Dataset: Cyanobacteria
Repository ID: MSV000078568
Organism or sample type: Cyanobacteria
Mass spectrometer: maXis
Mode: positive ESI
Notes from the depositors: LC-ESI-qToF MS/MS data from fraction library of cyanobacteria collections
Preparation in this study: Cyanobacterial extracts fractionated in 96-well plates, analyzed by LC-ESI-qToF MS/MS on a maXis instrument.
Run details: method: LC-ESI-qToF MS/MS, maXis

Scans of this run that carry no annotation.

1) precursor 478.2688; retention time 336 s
-----
476.032 ... 100
440.056 ... 5
442.051 ... 4
-----

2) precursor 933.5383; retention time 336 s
-----
478.029 ... 100
476.031 ... 62
480.026 ... 40
479.032 ... 19
477.034 ... 14
482.023 ... 8
481.029 ... 7
442.051 ... 6
440.055 ... 4
-----

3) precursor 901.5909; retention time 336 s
-----
478.028 ... 100
480.026 ... 65
476.031 ... 61
446.094 ... 55
448.096 ... 35
444.079 ... 27
479.030 ... 21
442.063 ... 15
477.036 ... 15
410.121 ... 13
450.100 ... 13
447.094 ... 10
482.024 ... 10
412.122 ... 9
445.085 ... 9
481.026 ... 9
449.102 ... 6
440.054 ... 5
374.147 ... 4
408.105 ... 4
483.023 ... 4
413.128 ... 3
-----

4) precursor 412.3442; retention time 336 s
-----
317.173 ... 100
410.121 ... 98
378.157 ... 77
335.188 ... 63
341.170 ... 50
311.819 ... 47
133.065 ... 44
159.143 ... 40
137.065 ... 39
296.993 ... 36
394.212 ... 36
112.033 ... 35
281.112 ... 35
192.129 ... 34
377.166 ... 34
397.184 ... 34
336.063 ... 33
167.066 ... 32
214.057 ... 32
264.051 ... 32
279.104 ... 31
301.132 ... 31
396.150 ... 31
149.096 ... 31
379.071 ... 31
158.111 ... 30
333.132 ... 30
338.101 ... 30
-----

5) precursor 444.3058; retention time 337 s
-----
442.069 ... 100
408.108 ... 64
410.110 ... 30
372.130 ... 21
374.152 ... 15
409.108 ... 13
412.124 ... 10
139.083 ... 8
345.233 ... 8
441.231 ... 8
388.126 ... 6
373.137 ... 5
401.223 ... 5
361.237 ... 5
406.104 ... 5
287.165 ... 5
405.084 ... 4
411.110 ... 4
442.227 ... 4
441.122 ... 3
389.116 ... 3
191.077 ... 3
-----

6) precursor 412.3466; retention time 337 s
-----
410.121 ... 100
410.161 ... 23
376.163 ... 19
378.158 ... 17
317.173 ... 17
290.093 ... 17
295.171 ... 16
202.048 ... 16
409.246 ... 16
221.116 ... 15
389.073 ... 15
320.711 ... 14
198.968 ... 13
374.136 ... 13
379.199 ... 13
343.103 ... 13
149.062 ... 13
157.040 ... 13
299.164 ... 13
344.195 ... 13
336.263 ... 13
353.171 ... 13
178.999 ... 12
304.109 ... 12
313.296 ... 12
317.118 ... 12
333.198 ... 12
395.216 ... 12
-----

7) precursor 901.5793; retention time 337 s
-----
478.027 ... 100
476.031 ... 65
480.024 ... 49
446.082 ... 41
444.082 ... 33
479.031 ... 25
477.031 ... 19
448.087 ... 18
445.083 ... 12
442.065 ... 12
410.111 ... 11
447.088 ... 10
482.020 ... 10
450.086 ... 7
481.029 ... 7
372.127 ... 6
440.053 ... 6
408.108 ... 6
451.112 ... 5
482.062 ... 5
412.128 ... 5
441.054 ... 5
483.023 ... 5
449.083 ... 4
-----

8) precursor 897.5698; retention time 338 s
-----
478.029 ... 100
476.031 ... 97
444.081 ... 57
446.080 ... 37
480.027 ... 34
479.037 ... 25
477.033 ... 18
442.070 ... 15
372.133 ... 13
448.086 ... 12
440.056 ... 10
443.072 ... 10
445.080 ... 9
408.105 ... 6
447.079 ... 6
410.110 ... 6
482.032 ... 5
441.058 ... 5
481.032 ... 5
443.132 ... 4
374.141 ... 4
409.110 ... 4
514.013 ... 4
404.078 ... 4
479.085 ... 3
450.087 ... 3
480.278 ... 3
133.982 ... 3
-----

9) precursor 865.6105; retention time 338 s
-----
444.082 ... 100
446.085 ... 53
442.070 ... 40
445.086 ... 17
448.086 ... 17
447.088 ... 14
408.108 ... 14
372.131 ... 8
410.113 ... 7
443.072 ... 7
412.138 ... 5
374.144 ... 5
478.029 ... 5
476.031 ... 5
411.110 ... 4
409.114 ... 4
-----

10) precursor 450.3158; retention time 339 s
-----
448.083 ... 100
447.085 ... 23
422.025 ... 13
410.110 ... 10
412.107 ... 9
234.044 ... 7
374.143 ... 6
376.146 ... 5
372.129 ... 5
175.002 ... 4
263.040 ... 4
96.091 ... 3
155.182 ... 3
413.108 ... 3
446.076 ... 3
-----

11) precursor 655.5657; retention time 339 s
-----
568.231 ... 100
550.223 ... 62
523.192 ... 60
595.220 ... 55
524.199 ... 53
242.275 ... 51
319.227 ... 49
540.234 ... 48
533.213 ... 44
553.203 ... 43
235.129 ... 43
490.210 ... 42
236.022 ... 41
519.199 ... 41
361.234 ... 40
551.232 ... 40
569.243 ... 38
570.241 ... 38
410.116 ... 37
507.243 ... 37
372.126 ... 35
609.274 ... 34
444.078 ... 34
596.247 ... 34
526.297 ... 32
551.394 ... 32
315.201 ... 30
223.064 ... 29
-----

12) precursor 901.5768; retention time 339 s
-----
478.028 ... 100
446.083 ... 80
476.029 ... 48
482.068 ... 39
480.031 ... 36
444.084 ... 35
482.028 ... 25
477.032 ... 21
447.084 ... 20
445.086 ... 19
481.026 ... 17
479.033 ... 16
442.063 ... 15
485.060 ... 15
484.069 ... 14
410.105 ... 14
450.074 ... 13
448.078 ... 12
443.056 ... 12
481.080 ... 11
516.007 ... 11
413.142 ... 10
374.129 ... 9
408.099 ... 9
372.130 ... 9
514.008 ... 8
226.956 ... 8
187.804 ... 8
-----

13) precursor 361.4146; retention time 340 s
-----
359.217 ... 100
317.205 ... 88
323.128 ... 69
248.132 ... 64
161.127 ... 61
322.106 ... 58
143.079 ... 57
325.173 ... 57
133.103 ... 56
241.285 ... 55
162.834 ... 54
280.115 ... 54
306.132 ... 54
131.080 ... 52
201.045 ... 50
241.854 ... 50
153.045 ... 48
157.039 ... 48
220.158 ... 48
253.192 ... 48
325.216 ... 48
196.052 ... 46
280.188 ... 46
149.011 ... 45
318.122 ... 45
337.096 ... 45
168.804 ... 44
229.074 ... 44
-----

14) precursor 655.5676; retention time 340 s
-----
568.228 ... 100
553.206 ... 53
569.236 ... 47
523.193 ... 45
235.131 ... 40
254.019 ... 39
425.095 ... 39
539.226 ... 38
551.234 ... 38
509.221 ... 37
406.097 ... 36
524.195 ... 35
540.235 ... 34
370.132 ... 33
505.223 ... 31
595.221 ... 30
387.111 ... 29
533.214 ... 29
405.101 ... 27
389.111 ... 27
554.202 ... 26
611.256 ... 26
524.240 ... 25
534.234 ... 24
570.228 ... 22
455.430 ... 21
597.213 ... 21
407.118 ... 20
-----

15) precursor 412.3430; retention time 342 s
-----
410.122 ... 100
374.154 ... 7
240.016 ... 7
115.039 ... 7
298.002 ... 7
121.068 ... 6
144.109 ... 6
380.054 ... 6
197.087 ... 6
306.139 ... 6
373.225 ... 6
377.164 ... 6
227.059 ... 6
283.094 ... 6
275.208 ... 6
355.178 ... 6
155.083 ... 6
220.067 ... 6
188.061 ... 5
323.196 ... 5
336.224 ... 5
386.053 ... 5
375.161 ... 5
409.293 ... 5
410.298 ... 5
131.087 ... 5
149.135 ... 5
272.807 ... 5
-----

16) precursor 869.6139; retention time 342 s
-----
446.083 ... 100
444.085 ... 64
448.081 ... 60
447.087 ... 37
445.089 ... 20
442.052 ... 17
449.083 ... 16
372.133 ... 12
408.106 ... 11
410.108 ... 11
450.081 ... 10
443.054 ... 8
409.111 ... 6
451.085 ... 5
374.128 ... 5
411.111 ... 5
440.052 ... 4
412.105 ... 3
-----

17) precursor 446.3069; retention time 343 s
-----
444.050 ... 100
408.108 ... 9
139.086 ... 8
443.055 ... 8
372.136 ... 6
410.107 ... 5
409.110 ... 5
-----

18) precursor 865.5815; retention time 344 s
-----
442.053 ... 100
444.050 ... 94
443.055 ... 37
445.052 ... 30
446.084 ... 30
440.054 ... 27
446.049 ... 18
441.057 ... 14
448.082 ... 11
447.087 ... 6
447.048 ... 4
408.110 ... 4
410.110 ... 4
-----

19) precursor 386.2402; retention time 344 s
-----
157.039 ... 100
356.115 ... 24
386.236 ... 15
158.046 ... 15
264.043 ... 15
357.118 ... 14
192.091 ... 13
159.034 ... 13
358.126 ... 13
193.099 ... 12
159.053 ... 12
165.068 ... 12
194.109 ... 11
228.069 ... 11
198.066 ... 11
299.018 ... 11
346.131 ... 10
309.202 ... 9
153.065 ... 9
192.999 ... 9
191.003 ... 8
213.060 ... 8
162.091 ... 8
265.038 ... 8
220.996 ... 8
187.026 ... 7
137.019 ... 7
239.019 ... 7
-----

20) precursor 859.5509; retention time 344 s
-----
442.054 ... 100
440.056 ... 96
444.051 ... 22
441.059 ... 18
443.056 ... 17
445.052 ... 3
-----

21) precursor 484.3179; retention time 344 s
-----
482.077 ... 100
446.099 ... 17
184.077 ... 13
430.053 ... 12
105.071 ... 12
450.094 ... 12
449.093 ... 12
438.921 ... 11
448.026 ... 11
422.947 ... 11
468.573 ... 11
366.152 ... 11
443.036 ... 11
446.549 ... 11
355.043 ... 11
443.074 ... 11
444.040 ... 10
482.230 ... 10
152.036 ... 10
169.101 ... 10
448.525 ... 10
423.088 ... 10
439.158 ... 10
426.652 ... 10
159.038 ... 9
188.995 ... 9
430.379 ... 9
448.098 ... 9
-----

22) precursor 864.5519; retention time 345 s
-----
442.053 ... 100
444.050 ... 64
443.055 ... 31
440.055 ... 29
445.053 ... 15
441.057 ... 13
446.083 ... 8
446.049 ... 8
448.087 ... 4
-----

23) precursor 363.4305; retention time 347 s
-----
361.232 ... 100
286.309 ... 30
335.222 ... 24
266.729 ... 23
110.108 ... 22
269.061 ... 21
299.023 ... 20
355.066 ... 20
169.127 ... 20
203.084 ... 19
291.067 ... 19
327.236 ... 19
317.209 ... 19
166.026 ... 18
202.897 ... 17
118.073 ... 17
145.080 ... 17
158.962 ... 17
300.197 ... 17
345.281 ... 17
192.996 ... 16
278.207 ... 16
361.381 ... 16
206.123 ... 16
235.128 ... 16
336.099 ... 16
157.034 ... 15
345.688 ... 15
-----

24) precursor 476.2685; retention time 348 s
-----
442.070 ... 100
440.055 ... 68
444.071 ... 49
439.054 ... 26
196.138 ... 25
369.135 ... 25
292.338 ... 22
273.041 ... 22
307.059 ... 22
133.061 ... 22
140.089 ... 22
141.066 ... 22
153.065 ... 22
370.225 ... 22
134.974 ... 21
265.139 ... 21
345.199 ... 21
229.982 ... 21
387.051 ... 21
129.072 ... 20
219.056 ... 20
474.015 ... 20
404.110 ... 20
323.203 ... 19
301.091 ... 19
341.218 ... 19
113.015 ... 18
236.020 ... 18
-----

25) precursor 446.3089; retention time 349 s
-----
444.085 ... 100
410.122 ... 10
443.055 ... 9
408.112 ... 7
443.103 ... 4
370.031 ... 3
-----

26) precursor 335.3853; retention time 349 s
-----
206.125 ... 100
135.077 ... 37
238.127 ... 10
207.129 ... 9
333.198 ... 9
223.134 ... 7
326.383 ... 6
257.101 ... 6
318.219 ... 6
136.080 ... 6
267.115 ... 6
152.078 ... 6
96.996 ... 5
258.285 ... 5
137.170 ... 5
314.699 ... 5
120.079 ... 5
208.136 ... 5
249.130 ... 5
276.222 ... 5
321.709 ... 5
173.130 ... 5
111.117 ... 5
235.125 ... 5
153.087 ... 5
175.125 ... 5
136.937 ... 5
138.059 ... 5
-----

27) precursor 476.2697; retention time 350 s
-----
442.066 ... 100
444.067 ... 67
440.055 ... 38
443.075 ... 33
445.092 ... 13
473.378 ... 13
441.061 ... 13
179.143 ... 13
181.036 ... 13
413.143 ... 13
122.055 ... 12
226.033 ... 12
257.104 ... 12
370.772 ... 12
377.163 ... 12
139.084 ... 12
409.290 ... 11
251.094 ... 11
291.080 ... 11
325.166 ... 11
473.040 ... 11
270.119 ... 11
327.196 ... 11
411.116 ... 10
299.153 ... 10
365.280 ... 10
387.992 ... 10
451.130 ... 10
-----

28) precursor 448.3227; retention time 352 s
-----
446.102 ... 100
410.123 ... 28
412.121 ... 18
370.031 ... 7
411.132 ... 6
369.029 ... 6
414.130 ... 5
416.049 ... 5
445.085 ... 4
374.142 ... 4
413.128 ... 4
155.078 ... 3
371.031 ... 3
445.827 ... 3
123.989 ... 3
104.043 ... 3
294.204 ... 3
315.190 ... 3
371.201 ... 3
-----

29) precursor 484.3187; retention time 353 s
-----
482.079 ... 100
446.101 ... 43
448.098 ... 36
450.096 ... 14
449.101 ... 9
447.103 ... 8
410.128 ... 4
-----

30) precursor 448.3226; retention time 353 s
-----
446.100 ... 100
410.124 ... 41
413.138 ... 11
163.149 ... 10
414.123 ... 10
411.134 ... 10
446.174 ... 9
445.070 ... 9
359.425 ... 9
351.047 ... 9
412.117 ... 9
242.973 ... 8
220.046 ... 8
214.258 ... 8
437.288 ... 8
368.034 ... 8
95.050 ... 8
353.048 ... 8
365.120 ... 8
372.041 ... 8
382.049 ... 8
139.086 ... 8
332.694 ... 8
352.088 ... 8
400.168 ... 8
270.158 ... 7
406.241 ... 7
195.111 ... 7
-----

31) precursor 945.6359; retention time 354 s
-----
484.076 ... 100
482.079 ... 61
486.073 ... 40
448.101 ... 32
485.079 ... 27
446.102 ... 20
483.082 ... 16
449.100 ... 11
487.075 ... 9
488.070 ... 8
447.104 ... 7
450.096 ... 6
410.126 ... 5
451.096 ... 4
452.090 ... 3
412.120 ... 3
-----

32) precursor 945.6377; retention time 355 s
-----
484.077 ... 100
482.079 ... 54
486.073 ... 46
448.099 ... 29
446.102 ... 27
485.078 ... 23
487.076 ... 12
483.082 ... 12
450.095 ... 10
488.071 ... 8
449.101 ... 8
410.123 ... 6
447.105 ... 5
412.119 ... 5
489.072 ... 3
-----

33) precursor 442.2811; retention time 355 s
-----
440.055 ... 100
139.084 ... 28
366.098 ... 23
220.986 ... 18
131.091 ... 17
133.104 ... 16
361.245 ... 15
362.051 ... 15
175.020 ... 15
440.116 ... 15
125.068 ... 14
152.057 ... 14
358.749 ... 14
288.114 ... 14
364.121 ... 14
130.038 ... 14
383.212 ... 14
394.124 ... 14
141.044 ... 13
155.023 ... 13
262.234 ... 13
279.070 ... 13
408.106 ... 13
193.123 ... 13
213.124 ... 13
139.108 ... 12
323.113 ... 12
396.039 ... 12
-----

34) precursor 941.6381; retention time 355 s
-----
484.076 ... 100
482.078 ... 92
446.102 ... 39
486.073 ... 28
448.099 ... 28
483.083 ... 18
485.079 ... 18
447.103 ... 9
450.095 ... 6
487.074 ... 6
449.102 ... 5
410.123 ... 4
-----

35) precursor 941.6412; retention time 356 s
-----
484.076 ... 100
482.079 ... 96
446.102 ... 31
448.099 ... 27
486.074 ... 25
483.081 ... 19
485.079 ... 19
447.104 ... 8
450.095 ... 6
410.124 ... 5
487.075 ... 4
449.104 ... 4
488.071 ... 3
-----

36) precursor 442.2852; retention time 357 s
-----
440.054 ... 100
157.041 ... 20
414.060 ... 18
193.018 ... 11
278.203 ... 10
211.068 ... 10
423.332 ... 9
336.997 ... 8
160.118 ... 8
269.097 ... 8
369.033 ... 8
177.095 ... 8
223.126 ... 8
240.229 ... 8
361.235 ... 8
155.085 ... 8
279.170 ... 8
331.283 ... 8
360.655 ... 8
139.035 ... 7
164.006 ... 7
192.088 ... 7
339.020 ... 7
232.120 ... 7
407.999 ... 7
139.087 ... 7
179.055 ... 7
237.035 ... 7
-----

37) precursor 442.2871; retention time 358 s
-----
440.054 ... 100
410.123 ... 69
408.084 ... 24
369.036 ... 23
414.057 ... 22
301.098 ... 20
366.098 ... 19
325.834 ... 18
349.151 ... 18
362.070 ... 18
269.139 ... 17
409.967 ... 17
365.029 ... 17
121.073 ... 17
147.079 ... 16
404.182 ... 16
424.119 ... 16
412.044 ... 16
91.075 ... 16
247.083 ... 16
300.991 ... 16
372.141 ... 15
128.036 ... 15
215.037 ... 14
215.058 ... 14
295.007 ... 14
374.052 ... 14
166.929 ... 14
-----

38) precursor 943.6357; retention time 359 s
-----
484.073 ... 100
482.077 ... 83
486.072 ... 59
480.045 ... 44
448.098 ... 29
485.077 ... 24
446.103 ... 23
487.077 ... 21
483.084 ... 17
449.101 ... 15
450.094 ... 14
488.068 ... 14
481.050 ... 11
478.051 ... 10
447.108 ... 10
444.077 ... 8
483.042 ... 7
489.073 ... 7
413.119 ... 6
484.197 ... 5
452.099 ... 5
479.053 ... 5
375.169 ... 4
412.122 ... 4
476.018 ... 4
339.115 ... 4
451.099 ... 4
494.029 ... 4
-----

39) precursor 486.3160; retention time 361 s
-----
484.074 ... 100
448.093 ... 20
483.089 ... 16
450.091 ... 15
412.120 ... 14
139.086 ... 13
139.038 ... 10
352.199 ... 10
104.059 ... 9
211.072 ... 9
129.024 ... 9
484.811 ... 9
167.102 ... 8
172.095 ... 8
465.004 ... 8
160.020 ... 8
243.068 ... 8
414.107 ... 8
115.048 ... 8
213.072 ... 8
143.153 ... 8
295.048 ... 8
420.089 ... 8
365.137 ... 7
483.979 ... 7
91.056 ... 7
232.068 ... 7
339.200 ... 7
-----

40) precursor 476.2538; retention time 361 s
-----
442.070 ... 100
474.019 ... 86
444.062 ... 75
406.095 ... 48
411.197 ... 43
309.186 ... 42
419.673 ... 37
461.659 ... 37
142.008 ... 35
434.189 ... 35
139.089 ... 33
153.045 ... 33
235.201 ... 33
296.116 ... 33
360.410 ... 32
443.079 ... 32
258.097 ... 31
415.055 ... 31
449.083 ... 31
458.531 ... 31
196.060 ... 31
395.279 ... 31
206.035 ... 30
251.116 ... 30
273.083 ... 30
301.851 ... 30
457.034 ... 30
136.969 ... 29
-----

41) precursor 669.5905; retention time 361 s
-----
568.229 ... 100
553.211 ... 62
523.194 ... 59
506.223 ... 59
352.117 ... 58
597.247 ... 57
569.228 ... 56
570.255 ... 52
357.206 ... 50
229.081 ... 49
478.228 ... 48
541.263 ... 47
596.213 ... 47
540.238 ... 47
535.212 ... 45
539.232 ... 45
595.215 ... 44
533.217 ... 43
554.222 ... 43
551.249 ... 42
619.206 ... 39
534.220 ... 38
180.063 ... 38
509.184 ... 36
446.098 ... 34
553.966 ... 34
142.117 ... 33
269.038 ... 33
-----

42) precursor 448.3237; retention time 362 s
-----
446.103 ... 100
410.125 ... 42
412.122 ... 33
411.128 ... 12
413.125 ... 6
414.121 ... 3
-----

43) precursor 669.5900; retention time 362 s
-----
540.231 ... 100
523.195 ... 65
551.232 ... 62
553.211 ... 57
568.229 ... 54
533.212 ... 48
539.224 ... 47
569.236 ... 46
595.207 ... 29
495.243 ... 28
554.208 ... 28
534.220 ... 23
552.232 ... 23
598.268 ... 22
509.217 ... 22
229.077 ... 21
570.238 ... 21
536.215 ... 20
555.234 ... 19
248.098 ... 19
352.118 ... 18
541.237 ... 18
651.249 ... 18
508.206 ... 17
535.220 ... 17
526.218 ... 17
625.262 ... 16
441.079 ... 15
-----

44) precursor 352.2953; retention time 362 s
-----
318.150 ... 100
160.119 ... 87
350.103 ... 85
292.943 ... 83
142.027 ... 82
203.152 ... 82
310.980 ... 78
121.086 ... 77
186.096 ... 77
88.978 ... 73
117.067 ... 73
235.174 ... 73
339.841 ... 73
135.115 ... 72
232.951 ... 70
258.715 ... 70
289.179 ... 70
188.096 ... 68
313.162 ... 68
217.022 ... 65
220.933 ... 65
332.981 ... 65
233.085 ... 63
294.160 ... 63
219.064 ... 62
207.139 ... 60
316.141 ... 60
249.897 ... 58
-----

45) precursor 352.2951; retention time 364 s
-----
291.198 ... 100
137.056 ... 98
318.157 ... 96
134.977 ... 94
105.091 ... 92
243.832 ... 89
324.173 ... 89
236.066 ... 87
269.133 ... 87
309.071 ... 87
199.131 ... 85
119.089 ... 83
167.110 ... 77
230.057 ... 77
268.193 ... 75
127.027 ... 74
264.142 ... 74
159.128 ... 72
183.060 ... 72
157.044 ... 70
180.023 ... 66
233.058 ... 66
308.124 ... 66
315.099 ... 66
201.162 ... 55
-----

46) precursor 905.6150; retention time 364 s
-----
446.101 ... 100
480.048 ... 99
448.098 ... 92
482.055 ... 88
410.126 ... 63
478.046 ... 53
450.098 ... 33
484.066 ... 31
412.122 ... 31
449.105 ... 25
483.055 ... 22
481.052 ... 22
447.107 ... 22
485.076 ... 13
486.069 ... 13
479.050 ... 12
444.068 ... 12
411.123 ... 8
413.125 ... 8
414.118 ... 6
408.110 ... 6
487.072 ... 5
485.157 ... 4
452.097 ... 4
451.098 ... 4
479.195 ... 4
442.068 ... 4
440.058 ... 4
-----

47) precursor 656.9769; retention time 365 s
-----
408.115 ... 100
407.116 ... 63
389.128 ... 46
409.114 ... 40
390.127 ... 27
391.128 ... 15
371.139 ... 14
410.114 ... 14
654.652 ... 9
426.099 ... 9
372.139 ... 7
392.126 ... 7
427.112 ... 5
411.110 ... 5
399.126 ... 4
655.151 ... 4
235.129 ... 4
236.012 ... 3
639.167 ... 3
568.230 ... 3
330.138 ... 3
373.142 ... 3
-----

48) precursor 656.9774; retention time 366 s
-----
408.113 ... 100
407.114 ... 78
390.125 ... 50
389.127 ... 44
409.113 ... 41
410.110 ... 20
391.126 ... 19
371.140 ... 11
426.102 ... 8
638.657 ... 8
392.123 ... 8
654.643 ... 8
372.138 ... 6
639.663 ... 6
235.126 ... 6
398.130 ... 6
655.141 ... 6
639.163 ... 5
427.099 ... 5
399.140 ... 5
424.112 ... 5
655.250 ... 5
636.668 ... 5
638.166 ... 5
425.097 ... 5
462.059 ... 5
428.092 ... 5
388.119 ... 4
-----

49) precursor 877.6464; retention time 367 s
-----
448.099 ... 100
450.096 ... 85
449.101 ... 32
412.122 ... 31
451.098 ... 22
446.101 ... 21
410.125 ... 15
452.093 ... 13
414.119 ... 12
413.125 ... 9
447.103 ... 8
411.128 ... 5
415.123 ... 4
453.095 ... 3
-----

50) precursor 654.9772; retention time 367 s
-----
408.115 ... 100
407.114 ... 55
409.113 ... 48
389.128 ... 29
390.123 ... 29
371.140 ... 22
391.122 ... 18
372.134 ... 16
426.091 ... 14
423.079 ... 13
410.116 ... 11
637.656 ... 11
639.159 ... 8
398.132 ... 8
424.113 ... 7
422.089 ... 7
424.084 ... 7
634.699 ... 7
157.066 ... 6
229.149 ... 6
425.074 ... 6
255.180 ... 6
272.097 ... 6
340.135 ... 6
363.157 ... 6
406.098 ... 6
572.823 ... 6
622.253 ... 6
-----

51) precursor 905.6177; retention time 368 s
-----
480.047 ... 100
448.099 ... 84
446.101 ... 77
482.053 ... 74
478.046 ... 62
484.068 ... 49
410.125 ... 37
481.050 ... 33
483.062 ... 28
444.066 ... 26
447.104 ... 26
412.121 ... 24
449.099 ... 21
442.065 ... 21
450.096 ... 19
479.050 ... 15
445.069 ... 13
411.127 ... 10
486.064 ... 10
485.055 ... 9
413.120 ... 8
408.110 ... 8
406.093 ... 7
443.072 ... 6
487.080 ... 6
409.105 ... 6
452.098 ... 4
903.598 ... 4
-----
